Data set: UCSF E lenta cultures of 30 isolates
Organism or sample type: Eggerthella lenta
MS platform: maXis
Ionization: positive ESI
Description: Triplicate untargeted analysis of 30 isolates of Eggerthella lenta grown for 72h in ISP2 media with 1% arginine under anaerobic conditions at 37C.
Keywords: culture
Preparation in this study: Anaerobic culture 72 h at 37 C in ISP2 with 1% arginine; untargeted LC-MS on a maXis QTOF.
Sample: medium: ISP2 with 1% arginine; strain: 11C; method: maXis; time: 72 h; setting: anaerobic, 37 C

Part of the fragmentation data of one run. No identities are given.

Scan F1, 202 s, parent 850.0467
mz_array = [165.0311,167.9372,175.9907,225.9334,226.9173,227.9253,228.9077,236.9575,299.9268,654.0915,807.9176,807.9988,808.9998,850.0508];
intensity_array = [6,8,6,11,9,13,9,18,9,7,6,100,37,22];

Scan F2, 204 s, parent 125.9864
mz_array = [79.0163,84.9589];
intensity_array = [10,100];

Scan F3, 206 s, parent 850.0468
mz_array = [155.0786,175.9860,225.9300,227.9254,299.9416,339.9387,359.9506,384.9301,675.9844,807.8950,808.0037,808.9968,810.0073,850.0432];
intensity_array = [5,6,5,8,4,4,4,4,16,5,100,17,10,18];

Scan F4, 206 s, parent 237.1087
mz_array = [117.0566,118.9191,123.0780,137.0918,141.0677,163.1111,165.0965,191.0891,199.0993,206.1034,207.1062,220.1123,221.1242,237.1118];
intensity_array = [49,41,79,51,35,41,41,49,47,100,76,83,47,88];

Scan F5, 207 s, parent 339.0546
mz_array = [87.0445,91.0547,155.0787,167.0691,181.0762,196.0219,199.0824,258.1513,297.0975,302.1341,304.0241,337.1641,337.2440,339.0518];
intensity_array = [16,30,14,17,28,15,18,14,18,14,16,19,23,100];

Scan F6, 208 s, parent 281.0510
mz_array = [167.0578,180.0656,192.9826,205.0091,215.9324,248.9882,259.1389,265.0193,266.0209,267.0055,268.9966,279.1219,279.1573,281.0533];
intensity_array = [38,19,23,25,21,72,18,45,25,27,25,30,38,100];

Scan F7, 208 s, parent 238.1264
mz_array = [121.0988,123.0820,127.0114,133.0738,154.0688,163.1114,167.0280,179.0809,181.0815,188.0644,194.1083,214.0694,232.7842,238.1244];
intensity_array = [7,6,5,4,3,5,4,6,5,4,4,4,4,100];

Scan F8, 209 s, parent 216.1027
mz_array = [91.0532,92.8987,115.0136,123.0791,124.0830,131.9302,133.9641,161.1311,168.0860,171.0285,181.0741,192.0791,194.0892,216.1021];
intensity_array = [21,23,28,46,20,20,20,20,37,40,26,27,23,100];

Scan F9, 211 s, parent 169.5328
mz_array = [75.0257,95.0515,127.0767,130.9810,131.9983,139.0742,140.0138,149.0187,151.0258,158.0252,159.0261,167.0312,167.0537,168.0295];
intensity_array = [23,7,8,8,7,8,10,19,20,100,12,23,8,14];

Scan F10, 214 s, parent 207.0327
mz_array = [118.9969,133.0139,151.0240,160.9561,162.9693,164.9826,175.9779,178.9632,189.0226,191.0014,192.0017,192.9984,196.9739,207.0329];
intensity_array = [6,6,4,4,6,8,4,7,5,77,8,4,6,100];

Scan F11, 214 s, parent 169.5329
mz_array = [75.0233,109.0666,115.9482,123.0870,130.9807,132.9629,140.0146,141.1027,149.0194,158.0253,159.0218,165.0177,166.0118,167.0311];
intensity_array = [8,12,9,11,9,10,12,10,38,100,28,8,23,30];

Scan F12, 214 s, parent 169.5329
mz_array = [75.0267,81.0687,109.0651,111.0805,123.0770,140.0151,149.0196,150.0191,150.9996,158.0258,159.0227,166.0129,167.0299,168.0259];
intensity_array = [6,5,14,5,4,15,24,6,5,100,13,6,35,13];

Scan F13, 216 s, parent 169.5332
mz_array = [75.0287,107.0836,109.0660,123.0795,127.0734,149.0174,150.0149,151.0424,157.0059,158.0244,159.0246,166.0108,167.0299,168.0258];
intensity_array = [9,6,6,11,9,12,8,8,14,100,22,20,75,6];

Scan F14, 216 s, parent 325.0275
mz_array = [114.9532,130.9825,132.9623,148.9963,150.9703,193.0770,227.0327,279.0250,281.0052,297.0310,303.0500,315.0456,316.0410,325.0295];
intensity_array = [33,100,19,21,19,19,21,38,21,92,25,92,28,20];

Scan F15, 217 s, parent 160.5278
mz_array = [75.0243,114.9501,116.9448,116.9840,132.0059,132.9622,133.0134,138.0973,140.0121,148.9944,149.0468,151.0232,158.0244,159.0210];
intensity_array = [53,36,20,20,20,28,61,20,42,36,28,38,100,20];

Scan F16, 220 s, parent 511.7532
mz_array = [124.9911,133.1001,201.0126,261.0297,279.0398,280.0644,335.0294,481.0867,491.2366,491.7409,492.2440,500.2445,500.7464,501.2462];
intensity_array = [8,5,5,14,8,12,5,15,30,13,8,100,50,12];

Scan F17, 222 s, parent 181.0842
mz_array = [75.0251,75.0414,97.9704,132.9621,140.0139,141.9602,149.0216,149.0409,158.0240,159.0228,167.0290,168.0291,174.9177,181.0842];
intensity_array = [7,8,8,10,15,12,25,10,100,14,56,15,8,23];

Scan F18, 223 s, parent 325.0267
mz_array = [97.0633,114.9523,123.0425,130.9830,165.0925,167.0027,278.2015,279.0245,297.0287,303.0445,315.0411,317.0382,323.1539,325.0263];
intensity_array = [36,55,34,49,33,28,26,68,74,52,100,26,27,52];

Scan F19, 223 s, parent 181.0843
mz_array = [75.0258,97.9714,114.9528,115.0045,121.0157,123.0466,123.0783,140.0127,149.0190,149.0471,158.0260,167.0272,168.0260,181.0860];
intensity_array = [31,8,16,8,9,16,9,22,15,14,100,34,16,9];

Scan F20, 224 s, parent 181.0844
mz_array = [75.0251,97.9687,116.9496,130.9834,133.0125,141.9582,148.9965,149.0203,158.0248,159.0218,159.0556,167.0301,168.0311,181.0837];
intensity_array = [49,14,17,25,20,14,15,38,100,19,19,85,14,47];

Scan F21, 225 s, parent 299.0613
mz_array = [178.9623,214.9848,222.9375,240.9494,248.9924,250.9691,267.0001,268.0023,268.9757,269.9777,285.0086,286.0107,287.0044,299.0634];
intensity_array = [23,12,16,20,13,38,69,19,56,20,100,25,14,12];

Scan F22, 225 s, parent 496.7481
mz_array = [107.0851,124.9912,170.9965,231.0145,249.0282,305.0157,412.2107,476.2335,476.7389,477.2292,485.2394,485.7463,486.2416,486.7337];
intensity_array = [5,8,10,10,11,5,7,26,23,7,100,47,13,7];

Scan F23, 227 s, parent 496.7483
mz_array = [86.0946,120.0795,123.0424,124.9947,133.0997,146.0602,165.1271,299.0345,302.0211,305.0142,476.2384,485.2412,485.7407,486.2441];
intensity_array = [12,28,35,16,25,12,12,12,13,15,50,100,15,51];

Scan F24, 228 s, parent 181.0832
mz_array = [75.0261,111.0447,113.9631,123.0827,125.0548,140.0154,141.9562,149.0429,158.0252,159.0228,167.0290,167.0578,168.0177,181.0835];
intensity_array = [46,14,19,18,12,12,13,12,100,37,54,17,13,16];

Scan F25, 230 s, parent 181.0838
mz_array = [75.0251,97.9676,116.9319,123.0413,130.9841,140.0089,141.0121,141.9577,149.0198,158.0253,159.0240,159.1627,167.0302,181.0846];
intensity_array = [44,22,15,18,15,20,23,30,42,100,38,15,60,34];

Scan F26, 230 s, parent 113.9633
mz_array = [74.9883,79.0034,80.9944,90.9457,97.0611,100.9405,103.9455,113.9648];
intensity_array = [5,19,19,12,24,13,15,100];

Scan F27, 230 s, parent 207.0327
mz_array = [84.9589,125.9919,133.0124,136.0257,143.9962,164.9940,169.0256,178.9650,181.0927,185.0514,191.0014,192.9997,197.9892,207.0328];
intensity_array = [39,11,9,11,21,10,14,17,11,12,48,19,11,100];

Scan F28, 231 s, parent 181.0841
mz_array = [81.0677,97.9715,123.0401,123.0801,124.1075,132.9672,140.9810,141.9566,149.0226,158.0244,159.0202,163.1133,167.0273,181.0825];
intensity_array = [17,31,41,60,16,25,17,22,29,100,48,17,84,75];

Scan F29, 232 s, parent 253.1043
mz_array = [75.0197,81.0716,91.0547,113.0704,120.9936,123.0383,169.0997,173.0139,180.0730,193.0868,194.1082,201.1232,229.1125,231.0218];
intensity_array = [49,72,74,53,49,100,49,92,60,87,59,73,54,47];

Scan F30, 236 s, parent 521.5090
mz_array = [97.0685,98.9784,111.0436,115.0746,154.9729,167.9420,207.9234,366.9547,395.4872,442.4900,498.4877,498.9983,507.5004,508.0032];
intensity_array = [23,25,25,27,23,32,25,27,36,62,100,26,25,36];

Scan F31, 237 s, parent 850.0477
mz_array = [139.0794,155.0704,215.9678,232.9249,245.9373,247.9297,248.9160,543.9669,563.9690,675.9702,808.0048,808.7241,808.9968,850.0558];
intensity_array = [5,5,5,6,7,7,5,6,5,15,100,5,14,13];

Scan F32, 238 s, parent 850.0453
mz_array = [183.9470,226.9080,227.9250,236.9635,243.9409,245.9383,297.9290,299.9346,583.9774,675.9924,807.9982,809.0023,809.9983,850.0449];
intensity_array = [4,8,5,5,6,6,5,5,4,6,100,32,8,16];

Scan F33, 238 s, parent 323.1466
mz_array = [111.0812,130.9798,157.0966,175.1094,187.0298,193.0790,197.0834,233.1064,234.1173,244.0593,256.1219,262.9961,315.0413,323.1492];
intensity_array = [7,8,8,7,8,11,12,15,13,9,12,8,13,100];

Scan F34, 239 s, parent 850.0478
mz_array = [173.0071,175.9912,228.9098,247.9344,248.9191,254.9782,563.9620,664.9662,675.9719,775.3722,808.0002,808.9911,810.0177,850.0438];
intensity_array = [8,10,31,13,9,8,9,8,13,8,100,9,8,19];

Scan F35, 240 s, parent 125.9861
mz_array = [81.0313,84.9600,105.9328];
intensity_array = [10,100,7];

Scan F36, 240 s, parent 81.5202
mz_array = [76.5144,78.4240,79.0169];
intensity_array = [21,4,100];

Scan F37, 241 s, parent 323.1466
mz_array = [81.0701,113.0433,123.0780,146.9780,163.0757,165.0593,209.1149,228.1322,235.1399,251.1190,279.0231,282.9253,321.2085,323.1470];
intensity_array = [6,7,6,6,7,6,8,7,8,9,6,6,10,100];

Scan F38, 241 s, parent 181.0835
mz_array = [109.0590,114.9502,121.0997,123.0416,123.0842,140.0144,141.9604,149.0170,150.0211,158.0237,159.0289,159.9663,162.0359,167.0278];
intensity_array = [16,16,21,22,31,36,26,18,19,100,25,20,16,29];

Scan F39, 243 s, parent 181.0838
mz_array = [76.0072,90.0217,105.0335,123.0448,132.0687,140.0122,140.9513,141.9604,149.0223,158.0231,159.0269,167.0316,168.0270,181.0836];
intensity_array = [16,13,24,25,14,46,27,48,36,100,14,73,26,36];

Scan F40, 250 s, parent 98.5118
mz_array = [87.0028,88.0029,88.0197,90.0205];
intensity_array = [100,26,17,20];

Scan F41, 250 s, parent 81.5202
mz_array = [76.5154,77.5128,79.0178,79.1377];
intensity_array = [100,16,46,5];

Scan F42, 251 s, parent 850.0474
mz_array = [119.0845,120.0898,227.9261,228.9127,236.9617,246.9280,299.9260,415.2060,437.1950,438.1973,439.2026,807.9975,809.0077,850.0519];
intensity_array = [6,3,6,3,4,3,4,6,100,32,5,39,6,5];

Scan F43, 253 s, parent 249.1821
mz_array = [81.0677,94.0510,130.0263,156.9911,160.0406,167.0668,168.9072,171.0176,197.1208,199.0963,205.0378,229.0730,247.1050,249.1843];
intensity_array = [8,7,8,8,7,7,7,9,8,7,9,8,11,100];

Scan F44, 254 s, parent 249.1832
mz_array = [86.9561,99.0444,111.0149,116.0801,131.0016,133.0399,147.1205,149.0994,155.0379,157.0222,194.9862,226.9650,227.8936,249.1815];
intensity_array = [11,9,12,9,11,10,10,9,12,10,11,13,10,100];

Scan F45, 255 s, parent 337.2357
mz_array = [84.0861,95.0546,103.0109,115.0023,120.0852,139.0581,142.9652,155.0373,194.1003,200.0714,223.1358,249.1034,335.2179,337.2336];
intensity_array = [7,9,6,6,8,10,7,7,6,6,8,7,12,100];

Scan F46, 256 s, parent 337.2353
mz_array = [84.9636,99.0403,124.0835,139.0065,144.0626,153.0273,163.1601,181.0890,205.0336,210.0853,236.9862,254.1348,335.1744,337.2368];
intensity_array = [9,8,8,12,9,8,12,8,8,10,8,10,13,100];

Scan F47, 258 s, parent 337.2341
mz_array = [84.9581,137.0051,168.8599,181.0805,183.0484,184.0773,203.0546,211.1056,229.0455,287.1351,300.1847,335.1469,335.2159,337.2368];
intensity_array = [15,14,15,30,14,14,18,14,15,16,15,16,41,100];

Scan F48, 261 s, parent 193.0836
mz_array = [77.0168,85.0645,107.0818,110.0705,123.0426,152.0541,153.0225,153.0477,157.0170,168.0527,168.9451,181.0802,190.0471,193.0848];
intensity_array = [38,47,43,35,50,32,35,33,32,45,33,38,40,100];

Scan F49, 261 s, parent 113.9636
mz_array = [85.1017,86.9898,90.9479,97.0239,97.0467,100.9390,113.9632];
intensity_array = [8,5,17,12,7,9,100];

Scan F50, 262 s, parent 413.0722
mz_array = [119.0869,123.0406,145.0255,156.1058,225.1195,246.1279,255.1044,263.1576,294.0471,331.1229,376.0174,411.0956,411.2513,413.0781];
intensity_array = [5,10,4,5,6,4,5,5,5,6,5,8,5,100];

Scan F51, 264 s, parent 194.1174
mz_array = [84.9595,97.0536,111.0825,125.0201,135.0433,137.0535,140.0107,145.0525,151.9862,167.0353,167.0668,177.1003,181.1428,194.1195];
intensity_array = [12,16,14,15,16,13,15,13,12,15,14,14,18,100];

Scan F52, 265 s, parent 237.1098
mz_array = [97.0937,97.9914,120.0894,123.0789,141.0665,150.8800,172.9939,175.1545,176.9526,178.0902,178.1188,206.0869,232.9764,237.1090];
intensity_array = [17,13,13,10,10,12,10,17,13,13,19,12,13,100];

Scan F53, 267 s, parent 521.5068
mz_array = [160.9513,199.0314,226.9944,245.9370,247.9277,268.9759,293.1348,386.4776,397.4652,424.4820,442.4848,451.4911,498.4876,507.4971];
intensity_array = [23,32,22,29,29,27,45,43,28,22,78,63,100,60];

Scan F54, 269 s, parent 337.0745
mz_array = [132.9632,186.0289,191.0013,201.0029,206.9807,208.0297,225.0661,248.9866,274.8619,281.0528,282.9416,299.0586,335.2224,337.0751];
intensity_array = [2,1,1,1,1,2,1,3,1,3,1,6,2,100];

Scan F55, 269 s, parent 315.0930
mz_array = [191.0014,207.0328,208.0336,209.0126,223.0645,224.0646,225.0431,226.0442,227.0374,248.9894,265.0197,281.0535,299.0631,300.0624];
intensity_array = [36,80,12,21,100,23,100,18,9,7,7,11,33,10];

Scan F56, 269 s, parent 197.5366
mz_array = [75.0251,114.9533,130.9811,132.9632,133.0131,148.9938,149.0444,151.0248,167.0091,177.0256,186.0304,187.0280,188.9670,195.0347];
intensity_array = [96,57,21,26,23,39,21,22,14,32,76,35,17,100];

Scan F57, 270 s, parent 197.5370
mz_array = [75.0261,76.0260,114.9517,130.9831,133.0136,148.9943,149.0436,150.9725,177.0235,186.0296,187.0284,188.9716,195.0338,196.0323];
intensity_array = [22,4,15,12,4,7,6,4,13,100,18,16,93,22];

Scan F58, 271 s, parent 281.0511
mz_array = [179.0025,191.0013,205.0170,207.0329,209.0118,225.0429,248.9886,249.9905,250.9870,265.0198,266.0202,267.0005,267.9990,281.0514];
intensity_array = [9,20,13,13,8,15,52,13,8,46,9,49,14,100];

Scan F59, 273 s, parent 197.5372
mz_array = [75.0254,76.0249,114.9504,130.9826,149.0457,151.0261,169.0354,177.0241,186.0299,187.0296,188.9749,191.0002,195.0333,196.0278];
intensity_array = [35,5,12,25,5,8,7,15,100,9,8,6,84,10];

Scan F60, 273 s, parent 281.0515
mz_array = [179.0008,191.0015,192.9852,207.0324,223.0273,225.0415,248.9896,249.9895,250.9851,265.0195,266.0269,267.0005,268.0015,281.0521];
intensity_array = [14,21,11,24,11,10,52,9,17,46,8,28,23,100];

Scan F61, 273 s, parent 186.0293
mz_array = [75.0254,105.9508,114.9565,127.1124,130.9833,139.1109,144.0004,146.9375,159.0798,162.0062,167.0997,167.1428,177.0315,186.0300];
intensity_array = [87,15,44,14,22,15,22,12,15,15,14,12,28,100];

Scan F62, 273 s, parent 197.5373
mz_array = [75.0248,114.9514,115.9509,130.9834,149.0475,151.0270,177.0241,178.0172,186.0292,187.0296,188.9692,191.0010,195.0345,196.0359];
intensity_array = [10,9,3,9,5,4,17,5,100,26,5,4,91,19];

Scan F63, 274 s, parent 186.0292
mz_array = [75.0272,91.0538,97.0623,114.9486,116.0071,119.9507,125.9638,127.0514,146.0657,148.9958,149.1324,154.0241,177.0226,186.0288];
intensity_array = [14,14,7,22,11,8,7,8,10,9,8,12,9,100];

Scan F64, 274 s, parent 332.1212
mz_array = [114.9526,191.0005,195.0323,207.0333,208.0306,209.0143,209.0325,223.0635,224.0724,225.0422,226.0430,265.0254,281.0527,299.0641];
intensity_array = [9,31,11,77,17,9,10,100,16,58,16,9,13,22];

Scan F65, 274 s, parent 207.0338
mz_array = [84.9599,93.0344,118.9957,133.0119,135.0095,151.0247,164.9857,169.0339,178.9662,191.0007,192.0090,195.0356,196.0338,207.0334];
intensity_array = [19,6,10,6,5,7,5,6,7,52,7,17,5,100];

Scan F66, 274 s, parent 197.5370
mz_array = [75.0250,114.9517,123.0809,130.9832,137.0970,149.0431,151.0208,177.0249,186.0301,187.0271,188.9518,188.9705,195.0342,196.0326];
intensity_array = [10,5,3,6,3,3,3,16,100,21,3,6,64,16];

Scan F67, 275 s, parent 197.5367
mz_array = [75.0238,114.9512,123.0821,133.0128,133.9611,148.9899,153.0246,156.0652,177.0235,186.0291,187.0252,188.9723,195.0333,196.0265];
intensity_array = [5,14,6,6,4,5,6,6,20,100,20,4,88,13];

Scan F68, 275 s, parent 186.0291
mz_array = [75.0274,82.9798,99.0714,100.0239,109.0702,114.9549,117.0150,117.9276,140.9943,141.0803,143.9974,144.0785,170.0597,186.0309];
intensity_array = [100,47,38,38,42,78,38,41,45,44,49,47,40,88];

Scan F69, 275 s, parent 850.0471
mz_array = [164.9598,227.9250,228.9128,245.9400,248.9176,365.1547,377.0137,543.9679,578.8275,668.6517,675.9827,808.0002,808.9980,850.0464];
intensity_array = [5,7,10,9,5,4,5,10,5,5,7,100,14,15];

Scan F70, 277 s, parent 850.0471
mz_array = [139.0087,155.9807,175.9880,227.9261,228.9156,248.9163,288.9391,390.4789,519.0721,675.9686,807.9999,808.0979,809.0049,810.0152];
intensity_array = [14,6,13,9,6,9,6,7,6,15,100,8,12,6];

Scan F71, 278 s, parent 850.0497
mz_array = [167.9386,202.1287,210.8635,227.9238,233.9787,245.9430,451.9419,543.9679,594.9966,656.0001,675.9836,808.0021,809.0049,850.0426];
intensity_array = [6,6,6,9,5,6,6,8,7,8,11,100,23,14];

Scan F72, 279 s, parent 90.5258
mz_array = [77.9977,78.9992,79.0152,81.9386,84.0010,87.0042,88.0217];
intensity_array = [47,10,9,10,16,100,30];

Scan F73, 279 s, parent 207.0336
mz_array = [75.0224,84.9607,85.0497,100.9885,113.9411,153.0062,167.0388,182.0622,186.0380,189.0208,189.0739,191.0014,196.0430,207.0345];
intensity_array = [12,45,22,11,13,19,14,16,15,13,13,76,16,100];

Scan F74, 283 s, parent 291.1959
mz_array = [81.9598,160.9900,175.0730,183.1134,203.1066,215.0811,219.1382,234.1583,246.8634,249.1894,250.1931,271.0403,274.3407,291.1988];
intensity_array = [12,13,14,13,28,13,13,13,12,52,15,18,19,100];

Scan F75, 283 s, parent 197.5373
mz_array = [114.9998,115.9578,133.0142,140.1110,148.9766,149.0483,150.9722,168.0096,177.0229,178.0160,186.0286,190.1495,193.0591,195.0336];
intensity_array = [6,8,7,6,7,6,9,7,6,9,100,6,6,45];

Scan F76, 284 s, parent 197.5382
mz_array = [75.0251,110.0283,112.9900,115.9612,132.9654,140.1086,141.0265,154.0672,156.0620,165.0905,170.0054,186.0284,195.0310,196.0346];
intensity_array = [14,13,9,16,18,12,13,10,13,12,13,100,23,16];

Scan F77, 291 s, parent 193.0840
mz_array = [91.0595,98.9834,107.0507,111.0109,123.0425,135.0416,138.0516,140.0030,152.9571,157.0163,159.0228,170.0150,170.9550,190.9900];
intensity_array = [78,38,66,32,77,100,68,48,65,43,60,65,31,62];

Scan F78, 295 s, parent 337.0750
mz_array = [81.0715,115.0746,123.0777,125.0591,150.0674,164.0812,165.0555,277.1457,299.0561,315.1877,335.1507,335.1890,335.2225,337.0757];
intensity_array = [11,9,10,13,11,9,9,10,11,9,12,21,43,100];

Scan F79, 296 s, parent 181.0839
mz_array = [94.0351,97.9682,100.9340,123.0796,129.0370,138.0514,141.9574,142.0250,149.0159,150.0670,155.1104,159.9694,162.0984,181.0869];
intensity_array = [15,14,18,20,19,19,39,15,17,22,13,13,13,100];

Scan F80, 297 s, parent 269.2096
mz_array = [81.0315,81.0713,101.0651,113.0557,118.0052,136.0635,138.0683,148.0472,175.0284,187.1121,203.1409,207.0066,227.1069,269.2077];
intensity_array = [12,13,11,13,11,21,11,11,11,11,13,11,11,100];

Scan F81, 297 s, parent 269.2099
mz_array = [100.9862,115.0736,121.1094,125.0947,126.9905,127.0780,136.0610,139.0747,187.0287,223.0039,225.0239,231.0531,245.0071,269.2089];
intensity_array = [7,7,9,7,10,10,13,9,8,9,7,8,8,100];

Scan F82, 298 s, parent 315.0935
mz_array = [191.0004,192.0056,207.0329,209.0110,223.0642,224.0656,225.0432,226.0424,227.0377,248.9833,265.0196,281.0510,299.0624,313.2363];
intensity_array = [17,8,42,15,100,19,54,14,8,7,9,13,26,32];

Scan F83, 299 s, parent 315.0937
mz_array = [97.0648,191.0016,207.0317,208.0342,209.0140,223.0645,224.0664,225.0435,226.0420,227.0387,265.0220,281.0519,299.0595,300.0627];
intensity_array = [6,23,54,10,10,100,18,60,12,6,12,10,28,15];

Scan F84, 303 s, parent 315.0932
mz_array = [191.0012,207.0338,208.0323,209.0110,210.0106,223.0643,224.0634,225.0441,226.0451,227.0269,266.0196,281.0500,283.0313,299.0630];
intensity_array = [43,95,22,23,12,100,16,96,29,17,10,25,10,53];

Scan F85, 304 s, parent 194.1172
mz_array = [84.9359,98.9481,105.0344,107.0499,119.0844,128.0740,135.0401,141.9849,150.0978,152.9346,166.0537,167.0269,184.0638,186.0896];
intensity_array = [62,48,64,100,62,65,84,48,65,52,79,57,65,65];

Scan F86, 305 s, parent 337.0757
mz_array = [83.0860,99.0444,117.0580,125.0540,137.0607,145.0458,151.0725,183.0688,195.0819,217.1012,279.1656,319.8632,335.2216,337.0745];
intensity_array = [11,17,9,10,13,10,14,12,12,12,12,12,10,100];

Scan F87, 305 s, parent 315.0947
mz_array = [191.0008,192.0004,207.0317,208.0351,209.0105,210.0136,223.0639,224.0652,225.0427,226.0439,255.1232,281.0489,299.0620,300.0618];
intensity_array = [30,14,73,31,21,11,100,32,92,12,8,16,12,17];

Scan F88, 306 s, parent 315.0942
mz_array = [191.0033,207.0329,208.0304,209.0123,223.0643,224.0645,225.0444,226.0390,227.0441,265.0258,281.0532,283.0312,299.0612,300.0665];
intensity_array = [41,78,16,35,100,23,94,20,10,16,19,11,33,15];

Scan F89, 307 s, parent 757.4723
mz_array = [85.0668,89.0608,120.0965,139.0036,155.0752,172.8812,181.0943,195.0130,237.1461,253.1039,441.1985,523.5734,571.0249,757.4713];
intensity_array = [3,3,3,3,4,3,3,3,3,3,3,3,3,100];

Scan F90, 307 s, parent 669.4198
mz_array = [139.0088,155.0729,157.0225,158.0652,232.9284,237.1100,262.9596,263.1251,273.0432,293.9848,557.2898,637.4723,667.3068,669.4193];
intensity_array = [3,3,3,3,3,3,3,4,3,3,4,3,5,100];

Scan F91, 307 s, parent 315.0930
mz_array = [183.0633,191.0011,207.0346,208.0369,209.0104,223.0633,224.0629,225.0453,226.0472,227.0382,281.0496,282.0527,283.0376,299.0629];
intensity_array = [11,25,62,16,26,100,32,80,17,11,12,9,15,38];
